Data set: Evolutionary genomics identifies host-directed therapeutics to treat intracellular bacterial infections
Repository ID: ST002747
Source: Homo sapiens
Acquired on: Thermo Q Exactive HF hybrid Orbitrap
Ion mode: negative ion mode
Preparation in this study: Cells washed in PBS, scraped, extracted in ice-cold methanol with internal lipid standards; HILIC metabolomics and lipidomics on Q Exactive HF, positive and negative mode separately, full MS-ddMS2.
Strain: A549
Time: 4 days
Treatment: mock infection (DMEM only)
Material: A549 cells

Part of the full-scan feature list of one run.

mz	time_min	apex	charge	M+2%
323.2203	2.83	5.9e5	-	-
578.3469	2.83	4.7e5	-	-
444.3151	2.83	4.4e5	-	-
413.2219	2.83	3.9e5	-	-
506.3252	2.83	3.3e5	-	-
511.4732	2.83	1.1e6	1	-
681.2972	2.83	8.3e5	-	-
534.3206	2.83	5.0e5	-	-
358.1511	2.83	4.0e5	-	-
615.4585	2.83	3.8e5	-	-
501.2426	2.83	3.3e5	-	-
561.4886	2.84	5.0e5	-	-
449.3125	2.84	4.6e5	-	-
344.1354	2.84	3.8e5	-	-
221.1543	2.84	3.5e5	-	-
236.1051	2.84	3.1e5	-	-
506.3779	2.84	3.0e5	-	-
637.5248	2.85	1.6e6	1	26
469.2544	2.85	9.3e5	-	-
401.2364	2.85	6.9e5	-	-
491.3594	2.85	6.2e5	-	-
309.1732	2.85	4.1e5	-	-
464.3315	2.85	3.9e5	-	-
491.3022	2.85	2.7e5	-	-
373.2361	2.86	1.4e6	1	-
633.4871	2.86	8.3e5	-	-
301.7959	2.86	7.1e5	-	-
685.5419	2.86	9.5e5	-	-
422.2915	2.86	6.9e5	-	-
390.2263	2.86	6.8e5	-	-
490.2997	2.87	8.5e5	-	-
442.2813	2.87	3.7e5	-	-
568.3989	2.88	1.6e6	1	-
554.3836	2.88	1.4e6	1	-
546.3181	2.89	1.1e6	1	-
463.2892	2.89	6.2e5	-	-
532.3025	2.89	7.5e5	1	-
337.2749	2.89	3.5e5	-	-
614.3056	2.90	3.6e5	-	-
280.2363	2.90	2.4e5	-	-
293.2487	2.91	1.2e6	1	-
427.3217	2.92	8.5e5	1	-
470.3307	2.94	1.9e5	-	-
466.3305	2.95	1.2e6	1	-
484.3057	2.95	6.5e5	1	-
548.3348	2.95	1.8e5	1	-
438.2081	2.96	1.8e5	-	-
398.2911	2.97	1.5e6	1	-
418.2812	2.97	2.0e5	-	-
637.5425	2.98	1.2e6	1	-
367.2439	2.99	1.4e6	-	-
413.2676	2.99	2.1e5	-	-
236.1051	3.00	4.1e5	-	-
221.1542	3.00	3.6e5	-	-
450.3151	3.00	2.4e5	-	-
358.1513	3.00	4.4e5	-	-
667.4904	3.01	1.0e6	1	-
298.1297	3.01	4.4e5	-	-
393.2955	3.01	3.2e5	-	-
437.2912	3.01	2.7e5	-	-
580.3865	3.01	2.6e5	-	-
651.5212	3.01	2.6e5	-	-
473.2825	3.01	2.5e5	-	-
521.2411	3.01	2.3e5	-	-
445.2547	3.02	1.5e6	1	-
585.4868	3.02	1.1e6	1	-
294.1790	3.02	8.5e5	-	-
527.2582	3.02	5.7e5	-	-
368.2469	3.02	4.3e5	-	-
366.2259	3.02	4.3e5	-	-
490.3304	3.02	3.5e5	-	-
369.3011	3.02	2.6e5	-	-
379.2252	3.02	2.2e5	-	-
349.2360	3.03	1.4e6	1	-
377.2364	3.03	1.1e6	-	-
431.2392	3.03	8.7e5	-	-
466.3008	3.03	6.7e5	-	-
327.2540	3.03	6.4e5	-	-
685.5639	3.03	4.7e5	-	-
727.6111	3.03	3.3e5	-	-
282.5747	3.03	3.2e5	-	-
279.9314	3.03	3.0e5	-	-
393.2846	3.03	3.0e5	-	-
387.2755	3.03	2.7e5	-	-
422.3504	3.03	6.9e5	-	-
508.3495	3.03	5.4e5	-	-
513.2423	3.03	3.5e5	-	-
481.3313	3.03	3.3e5	-	-
391.2737	3.03	2.3e5	-	-
353.2002	3.03	2.2e5	-	-
409.2443	3.03	2.0e5	-	-
312.1720	3.03	1.9e5	-	-
301.7899	3.04	7.5e5	-	-
560.3361	3.04	4.7e5	-	-
297.2434	3.04	4.2e5	-	-
284.2585	3.04	3.9e5	-	-
250.1447	3.04	3.6e5	-	-
439.2379	3.05	3.9e5	-	-
469.2660	3.05	2.4e5	-	-
509.3520	3.06	2.0e5	-	-
375.2755	3.06	1.8e5	-	-
633.3438	3.08	3.7e5	-	-
472.2402	3.08	2.3e5	-	-
223.0280	3.08	2.0e5	-	-
550.2831	3.09	1.5e6	-	-
242.1759	3.09	3.9e5	-	-
1036.6056	3.09	2.5e5	-	-
494.1059	3.10	1.3e6	-	-
989.6703	3.10	1.3e6	1	32
797.5802	3.10	1.1e6	1	21
496.1035	3.10	5.0e5	-	-
301.7958	3.10	3.9e5	-	-
344.1357	3.10	3.4e5	-	-
549.3376	3.11	6.1e5	-	-
441.3222	3.12	1.6e6	-	-
427.3062	3.12	9.0e5	-	-
650.3562	3.12	6.5e5	1	-
1441.8923	3.12	3.9e5	-	-
270.2521	3.12	3.7e5	-	-
1035.6017	3.12	3.2e5	-	-
267.2329	3.12	3.2e5	-	-
292.1920	3.12	2.5e5	-	-
629.3114	3.12	8.5e5	-	-
551.2858	3.12	6.2e5	-	-
615.2957	3.12	5.3e5	-	-
301.7871	3.12	3.4e5	-	-
449.3495	3.12	3.3e5	-	-
233.1545	3.12	3.1e5	-	-
697.2992	3.12	1.8e5	-	-
523.2633	3.13	7.7e5	-	-
462.2903	3.15	7.0e5	1	-
956.1218	3.16	4.7e5	1	-
462.3264	3.16	1.8e5	-	-
389.2677	3.17	7.8e5	1	-
471.2704	3.17	3.1e5	1	-
639.5414	3.18	6.5e5	1	10
375.2519	3.18	3.1e5	1	-
492.3154	3.18	2.3e5	-	-
403.2521	3.18	2.2e5	-	-
457.2552	3.18	2.1e5	-	-
690.1836	3.19	7.6e5	1	-
365.3059	3.19	1.9e5	-	-
524.3231	3.19	2.8e5	-	-
242.1760	3.20	1.0e6	1	-
512.2866	3.20	1.8e5	-	-
405.2658	3.20	1.7e5	-	-
467.3205	3.21	1.1e6	1	-
634.2971	3.21	8.4e5	1	-
544.3864	3.21	1.8e5	-	-
580.3627	3.22	4.1e5	1	-
386.3278	3.22	2.1e5	-	-
451.3098	3.23	7.5e5	1	-
445.2603	3.23	2.4e5	1	-
478.3305	3.24	5.3e5	1	-
469.2661	3.24	2.0e5	-	-
446.3311	3.25	1.1e6	1	-
610.4102	3.25	4.4e5	1	-
439.3219	3.25	3.5e5	1	-
636.4255	3.25	3.1e5	-	-
622.4102	3.25	2.1e5	-	-
596.3944	3.25	3.3e5	-	-
606.3787	3.26	6.2e5	1	-
373.2962	3.26	2.7e5	-	-
684.2940	3.28	3.7e5	-	-
970.1375	3.28	3.2e5	1	-
666.2531	3.28	2.8e5	1	-
524.1524	3.28	2.0e5	-	-
441.2505	3.30	4.1e5	1	-
467.3379	3.30	7.8e5	1	-
381.2290	3.30	4.0e5	1	-
427.2342	3.30	2.9e5	-	-
453.3227	3.31	3.8e5	1	-
443.2935	3.31	2.5e5	1	-
453.3951	3.31	1.8e5	-	-
345.2799	3.32	4.5e5	1	-
297.2798	3.32	2.0e5	-	-
901.5481	3.33	4.1e5	1	-
422.3642	3.33	2.0e5	-	-
296.2676	3.33	4.6e5	-	-
355.3220	3.33	3.9e5	1	-
899.5029	3.33	3.5e5	1	-
399.3114	3.33	2.1e5	-	-
734.2912	3.35	2.7e5	-	-
369.3010	3.35	2.7e5	-	-
498.3629	3.35	1.9e5	-	-
381.3376	3.37	3.7e5	-	-
534.3570	3.38	1.2e6	1	6
415.2835	3.39	5.7e5	1	13
984.1531	3.39	5.0e5	1	-
665.5584	3.39	4.1e5	1	25
401.2676	3.39	2.5e5	-	-
518.3314	3.39	2.4e5	-	-
763.4574	3.39	2.4e5	1	-
483.2707	3.39	2.1e5	-	-
497.2868	3.39	2.0e5	-	-
429.2682	3.39	1.8e5	-	-
509.3308	3.40	2.8e5	-	-
590.2402	3.41	4.3e5	1	-
429.3375	3.41	3.5e5	1	-
479.3744	3.41	2.4e5	1	-
